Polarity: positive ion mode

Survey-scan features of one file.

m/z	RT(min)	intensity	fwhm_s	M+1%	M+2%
568.126	3.97	3.2e1	3	-	-
186.956	3.97	2.1e1	4	-	-
158.006	3.99	4.7e1	5	-	-
113.970	4.00	4.5e1	13	-	-
442.101	4.02	4.3e1	2	-	-
113.968	4.02	3.9e1	4	-	-
360.197	4.02	2.8e1	3	-	-
128.955	4.03	3.6e1	14	-	-
158.001	4.03	3.0e1	17	-	-
417.213	4.03	2.1e1	5	-	-
619.028	4.04	5.4e1	3	-	-
1747.218	4.05	7.3e1	3	67	36
565.822	4.05	6.8e1	5	-	-
665.032	4.05	6.3e1	2	-	-
664.033	4.05	4.5e1	3	-	-
603.073	4.05	3.9e1	4	-	-
589.091	4.05	2.8e1	4	-	-
708.016	4.05	2.1e1	2	-	-
1151.184	4.06	7.8e1	4	40	-
565.676	4.07	7.0e1	4	-	-
1520.133	4.07	5.1e1	3	-	-
728.150	4.08	5.3e1	4	-	-
733.000	4.08	2.8e1	3	-	-
433.088	4.08	1.3e1	5	-	-
433.990	4.08	7.6e1	4	-	-
1406.045	4.08	5.9e1	2	-	-
1521.158	4.08	5.6e1	3	-	-
1297.094	4.08	3.5e1	3	-	-
1858.161	4.08	1.3e1	3	-	-
437.967	4.09	7.4e1	4	-	-
596.116	4.09	4.7e1	6	-	-
169.049	4.12	3.0e1	3	-	-
618.027	4.15	7.7e1	5	-	-
619.034	4.15	6.5e1	3	-	-
603.078	4.15	3.5e1	3	-	-
158.005	4.15	2.4e1	4	-	-
1694.300	4.16	7.6e1	2	-	-
592.072	4.16	5.5e1	4	-	-
1184.140	4.16	5.1e1	3	-	-
1151.181	4.16	4.2e1	4	-	-
